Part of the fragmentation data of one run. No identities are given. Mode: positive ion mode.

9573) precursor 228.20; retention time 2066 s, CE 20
83.09	47
95.09	100
109.11	38

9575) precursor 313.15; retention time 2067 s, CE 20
91.06	100
95.09	24
149.03	26
311.21	25

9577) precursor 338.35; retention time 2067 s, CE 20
83.09	45
90.06	68
338.35	100

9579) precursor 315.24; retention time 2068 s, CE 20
91.06	100
149.03	30
315.24	33

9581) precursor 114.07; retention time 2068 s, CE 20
70.07	92
114.07	100

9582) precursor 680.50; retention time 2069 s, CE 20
607.40	18
608.40	11
663.46	100
664.47	42
665.46	10

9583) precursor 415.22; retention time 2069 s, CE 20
119.09	100

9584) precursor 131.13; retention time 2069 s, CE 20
86.10	100

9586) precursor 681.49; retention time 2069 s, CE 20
551.35	8
607.40	24
663.46	100
664.47	38
665.47	15

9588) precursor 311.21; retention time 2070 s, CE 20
91.06	100
149.03	28
311.21	49

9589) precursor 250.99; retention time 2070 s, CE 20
196.97	46
223.98	100
241.99	88
250.99	41

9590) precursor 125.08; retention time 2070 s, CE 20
84.05	52
125.08	100

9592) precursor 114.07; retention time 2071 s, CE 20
70.07	100
114.07	95

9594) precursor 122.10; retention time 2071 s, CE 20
122.10	100

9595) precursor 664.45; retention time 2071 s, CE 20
663.47	100

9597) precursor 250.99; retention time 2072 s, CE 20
196.97	73
223.98	98
241.99	100
250.99	73

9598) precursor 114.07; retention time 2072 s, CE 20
70.07	90
114.07	100

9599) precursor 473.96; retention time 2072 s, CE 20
473.97	100

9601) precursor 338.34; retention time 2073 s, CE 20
90.06	100
97.11	62
338.35	73

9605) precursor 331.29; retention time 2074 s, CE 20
91.06	100
149.03	55

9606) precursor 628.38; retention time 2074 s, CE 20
628.39	100

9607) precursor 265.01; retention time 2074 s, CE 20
196.97	19
223.98	91
241.99	76
250.99	100
251.99	41

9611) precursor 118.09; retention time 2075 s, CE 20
72.08	100

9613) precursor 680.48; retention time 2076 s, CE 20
607.40	22
663.46	100
664.47	53
665.47	10

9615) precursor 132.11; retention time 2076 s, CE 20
86.10	100
89.08	17

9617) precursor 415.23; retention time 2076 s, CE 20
119.09	100
135.09	24

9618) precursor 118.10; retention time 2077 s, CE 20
72.08	100

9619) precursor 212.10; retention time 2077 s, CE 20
168.08	79
212.10	100

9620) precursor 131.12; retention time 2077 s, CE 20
84.08	23
86.10	100
89.07	20

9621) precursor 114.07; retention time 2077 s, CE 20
70.07	100
114.07	92

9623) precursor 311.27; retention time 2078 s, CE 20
91.06	100
311.21	30

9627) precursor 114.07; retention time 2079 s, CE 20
70.07	96
114.07	100

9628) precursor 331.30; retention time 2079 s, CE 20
91.06	100
149.03	29

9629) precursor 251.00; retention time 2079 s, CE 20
196.97	77
223.98	96
241.99	100
251.00	54

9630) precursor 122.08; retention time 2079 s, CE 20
122.10	100

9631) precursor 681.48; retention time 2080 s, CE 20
607.40	19
608.40	10
663.46	100
664.47	52
665.47	10

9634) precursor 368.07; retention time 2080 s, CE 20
118.09	100

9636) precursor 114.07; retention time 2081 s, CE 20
70.07	69
114.07	100

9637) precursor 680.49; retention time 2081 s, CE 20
607.40	19
608.41	8
663.46	100
664.47	47
665.47	15

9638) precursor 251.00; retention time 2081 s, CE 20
196.97	46
223.98	100
241.99	77
250.99	45

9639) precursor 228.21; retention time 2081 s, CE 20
81.07	50
95.09	100

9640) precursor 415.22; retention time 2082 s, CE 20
119.09	100

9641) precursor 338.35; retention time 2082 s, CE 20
90.06	100
338.35	78

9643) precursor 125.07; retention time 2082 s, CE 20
84.05	64
125.08	100

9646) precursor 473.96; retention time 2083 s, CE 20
473.97	100

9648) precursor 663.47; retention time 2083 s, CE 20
663.46	100

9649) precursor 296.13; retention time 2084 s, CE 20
87.05	100

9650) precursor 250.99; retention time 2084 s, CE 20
196.97	65
223.98	100
241.99	93
250.99	42

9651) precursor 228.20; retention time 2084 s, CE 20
67.06	53
81.07	77
95.09	100
109.11	45

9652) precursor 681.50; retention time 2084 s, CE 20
607.40	19
608.40	9
663.46	100
664.47	45
665.47	17

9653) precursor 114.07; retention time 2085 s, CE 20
70.07	85
114.07	100

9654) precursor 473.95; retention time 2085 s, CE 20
464.97	79
473.97	100

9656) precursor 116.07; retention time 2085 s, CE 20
70.07	48
72.08	100
114.07	19

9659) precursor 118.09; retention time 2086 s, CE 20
70.07	16
72.08	100

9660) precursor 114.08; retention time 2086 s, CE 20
70.07	100
114.07	71

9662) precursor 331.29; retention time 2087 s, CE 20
91.06	100

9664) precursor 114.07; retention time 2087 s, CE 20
70.07	94
114.07	100

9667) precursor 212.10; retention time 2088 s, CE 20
212.10	100

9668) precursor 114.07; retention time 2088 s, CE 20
70.07	80
114.07	100

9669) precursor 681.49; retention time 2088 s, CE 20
607.40	20
608.41	9
663.46	100
664.47	42
665.47	11

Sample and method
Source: Homo sapiens
Acquired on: Bruker Impact II QqTOF
Study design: Serum metabolomics of adults with NAFLD-related cirrhosis, grouped as compensated or decompensated at baseline. The study asks whether serum metabolic signatures support gut microbial signatures of hepatic decompensation.
Sample: material: serum; clinical group: compensated NAFLD-related cirrhosis; method: HILIC; SeQuant ZIC-pHILIC Column; Bruker Impact II QqTOF; chromatography: HILIC; SeQuant ZIC-pHILIC Column
Dataset: Cirrhosis-related metabolomics study
Repository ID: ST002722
